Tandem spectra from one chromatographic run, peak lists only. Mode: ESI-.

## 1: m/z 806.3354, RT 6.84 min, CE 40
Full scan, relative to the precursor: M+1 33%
68.994 [74] | 112.984 [50] | 225.019 [40] | 301.795 [100] | 356.944 [39]

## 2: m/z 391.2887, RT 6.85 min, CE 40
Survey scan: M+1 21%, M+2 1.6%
59.013 [100] | 301.786 [2] | 331.271 [2]

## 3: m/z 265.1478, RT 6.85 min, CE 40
79.922 [6] | 96.959 [100] | 265.148 [91]

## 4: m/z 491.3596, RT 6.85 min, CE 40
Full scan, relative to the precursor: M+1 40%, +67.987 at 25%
50.945 [25] | 61.135 [26] | 70.415 [28] | 77.458 [28] | 89.683 [26] | 90.762 [24] | 237.522 [26] | 301.788 [100]

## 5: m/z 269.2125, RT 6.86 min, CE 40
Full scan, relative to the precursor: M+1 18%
59.013 [23] | 121.091 [12] | 267.220 [14] | 269.213 [100]

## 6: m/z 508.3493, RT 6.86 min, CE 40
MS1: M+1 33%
50.964 [29] | 61.987 [100] | 103.909 [35] | 215.271 [46] | 273.798 [34] | 301.806 [84]

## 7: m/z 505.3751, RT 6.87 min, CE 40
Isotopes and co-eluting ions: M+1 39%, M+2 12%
59.012 [100] | 301.798 [27] | 347.718 [7] | 426.887 [6] | 445.350 [10]

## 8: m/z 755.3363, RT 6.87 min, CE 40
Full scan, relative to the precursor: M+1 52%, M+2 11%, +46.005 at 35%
61.987 [58] | 90.020 [42] | 106.121 [40] | 293.957 [43] | 301.771 [95] | 301.808 [80] | 367.358 [100] | 370.303 [59] | 505.490 [52] | 692.339 [62]

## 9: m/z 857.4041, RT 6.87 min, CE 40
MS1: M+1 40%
61.987 [100] | 301.799 [12] | 305.282 [9] | 824.886 [10]

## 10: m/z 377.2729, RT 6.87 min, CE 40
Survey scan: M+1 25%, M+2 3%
53.715 [47] | 122.467 [50] | 145.918 [47] | 301.803 [100] | 369.551 [56]

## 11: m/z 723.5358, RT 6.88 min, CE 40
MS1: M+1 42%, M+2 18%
84.106 [11] | 115.920 [100] | 116.927 [10] | 141.895 [10] | 158.975 [36] | 202.928 [11] | 301.803 [14] | 541.378 [10] | 585.010 [10]

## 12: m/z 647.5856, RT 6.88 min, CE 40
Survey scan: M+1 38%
83.024 [100] | 88.923 [10] | 116.035 [9] | 301.802 [43]

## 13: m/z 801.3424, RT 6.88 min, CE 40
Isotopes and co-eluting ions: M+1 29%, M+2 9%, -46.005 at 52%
61.987 [100] | 92.096 [4] | 215.120 [4] | 216.969 [5] | 234.289 [5] | 347.315 [5] | 657.026 [5]

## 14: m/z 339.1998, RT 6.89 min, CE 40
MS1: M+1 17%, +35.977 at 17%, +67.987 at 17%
70.044 [5] | 150.913 [5] | 183.011 [43] | 301.799 [9] | 322.233 [6] | 339.200 [100]

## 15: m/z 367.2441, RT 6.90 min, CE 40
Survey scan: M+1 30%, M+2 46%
192.786 [18] | 212.213 [18] | 301.787 [100]

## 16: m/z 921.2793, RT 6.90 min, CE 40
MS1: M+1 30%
132.850 [86] | 168.955 [85] | 271.852 [66] | 301.803 [100] | 601.317 [84] | 656.746 [81] | 664.466 [97]

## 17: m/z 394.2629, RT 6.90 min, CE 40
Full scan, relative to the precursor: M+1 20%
59.013 [24] | 61.987 [100] | 71.929 [13] | 105.885 [16] | 142.029 [15] | 195.958 [15] | 206.804 [17]

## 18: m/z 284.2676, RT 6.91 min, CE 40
61.987 [5] | 62.885 [4] | 89.126 [4] | 131.173 [5] | 138.938 [4] | 227.900 [4] | 284.268 [100]

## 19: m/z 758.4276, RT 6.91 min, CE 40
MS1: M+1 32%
53.634 [12] | 67.536 [12] | 68.994 [96] | 112.984 [100] | 211.692 [12] | 224.436 [11] | 224.595 [14] | 431.892 [15]

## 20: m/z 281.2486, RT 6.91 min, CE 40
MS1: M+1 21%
129.831 [1] | 281.248 [100]

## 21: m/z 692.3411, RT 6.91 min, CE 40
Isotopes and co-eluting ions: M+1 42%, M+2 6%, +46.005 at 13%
93.959 [5] | 124.983 [5] | 208.102 [5] | 301.784 [9] | 343.679 [5] | 367.358 [100] | 540.207 [5] | 692.340 [47]

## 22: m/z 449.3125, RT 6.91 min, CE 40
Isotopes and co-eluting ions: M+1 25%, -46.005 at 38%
80.049 [73] | 87.914 [72] | 109.035 [62] | 159.004 [64] | 268.039 [68] | 301.778 [100]

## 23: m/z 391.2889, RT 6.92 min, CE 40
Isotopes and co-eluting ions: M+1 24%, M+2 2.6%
59.013 [100] | 67.965 [1] | 301.779 [2] | 331.269 [2]

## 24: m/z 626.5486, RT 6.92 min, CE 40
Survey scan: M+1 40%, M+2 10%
61.987 [100] | 301.808 [1]

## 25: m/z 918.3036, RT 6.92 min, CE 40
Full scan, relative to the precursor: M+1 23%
70.911 [70] | 118.983 [79] | 241.723 [75] | 423.413 [100] | 466.274 [71] | 561.204 [85] | 762.358 [86]

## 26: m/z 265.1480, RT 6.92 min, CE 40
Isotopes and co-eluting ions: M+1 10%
56.778 [4] | 59.514 [4] | 96.959 [100] | 115.813 [4] | 166.699 [4] | 168.593 [4] | 248.011 [4] | 265.148 [90]

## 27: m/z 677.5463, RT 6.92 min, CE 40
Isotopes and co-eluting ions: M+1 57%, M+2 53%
59.013 [26] | 61.987 [23] | 68.995 [80] | 90.970 [19] | 94.090 [16] | 98.076 [17] | 108.100 [19] | 112.984 [100] | 231.224 [17] | 282.723 [17] | 301.774 [29] | 301.807 [20] | 308.105 [17] | 522.297 [20] | 646.834 [19]

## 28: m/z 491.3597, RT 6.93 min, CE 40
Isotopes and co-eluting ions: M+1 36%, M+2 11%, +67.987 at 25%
129.101 [74] | 149.959 [63] | 222.745 [73] | 301.794 [100] | 460.708 [65] | 480.752 [72] | 482.854 [78]

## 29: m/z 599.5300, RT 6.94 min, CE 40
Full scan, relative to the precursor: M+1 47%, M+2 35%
61.987 [92] | 170.192 [39] | 215.242 [44] | 246.187 [59] | 301.775 [100]

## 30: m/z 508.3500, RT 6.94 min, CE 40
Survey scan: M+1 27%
61.987 [100] | 70.025 [28] | 146.998 [18] | 175.841 [16] | 241.087 [16]

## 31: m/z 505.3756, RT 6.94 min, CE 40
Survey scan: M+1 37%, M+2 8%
59.013 [100] | 108.844 [5] | 150.913 [5] | 162.974 [5] | 301.793 [11] | 380.151 [5]

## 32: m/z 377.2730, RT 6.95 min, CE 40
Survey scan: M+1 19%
51.426 [45] | 52.673 [42] | 58.370 [49] | 99.621 [41] | 129.367 [52] | 153.139 [46] | 216.573 [46] | 301.769 [53] | 301.803 [100] | 332.436 [47]

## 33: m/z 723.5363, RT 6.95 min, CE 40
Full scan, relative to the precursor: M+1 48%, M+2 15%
95.945 [9] | 100.933 [11] | 115.920 [100] | 158.975 [33] | 265.126 [12] | 301.800 [16]

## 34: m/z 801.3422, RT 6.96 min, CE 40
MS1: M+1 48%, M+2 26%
61.987 [100] | 108.951 [11] | 301.767 [26] | 301.807 [25] | 390.387 [14] | 406.464 [12] | 692.916 [13]

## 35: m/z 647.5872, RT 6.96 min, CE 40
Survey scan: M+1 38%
83.024 [100] | 130.972 [11] | 244.916 [15] | 301.794 [23] | 576.463 [13] | 608.522 [13]

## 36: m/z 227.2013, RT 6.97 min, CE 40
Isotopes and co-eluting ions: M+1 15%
83.977 [10] | 98.909 [9] | 128.935 [8] | 227.201 [100]

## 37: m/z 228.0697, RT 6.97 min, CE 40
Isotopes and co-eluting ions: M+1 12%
92.050 [19] | 93.033 [14] | 141.001 [45] | 156.011 [100] | 228.070 [97]

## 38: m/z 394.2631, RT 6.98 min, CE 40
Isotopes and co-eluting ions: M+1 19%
51.027 [22] | 61.987 [100] | 86.102 [19] | 108.969 [21] | 327.869 [19]

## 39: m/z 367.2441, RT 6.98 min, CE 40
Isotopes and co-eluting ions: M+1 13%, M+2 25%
51.834 [70] | 55.366 [68] | 64.775 [76] | 131.382 [77] | 134.780 [73] | 301.804 [100] | 311.496 [76]

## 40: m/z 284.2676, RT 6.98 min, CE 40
56.045 [5] | 61.963 [5] | 275.806 [5] | 284.268 [100]

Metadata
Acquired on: Thermo Q Exactive HF hybrid Orbitrap
Run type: blank
Dataset: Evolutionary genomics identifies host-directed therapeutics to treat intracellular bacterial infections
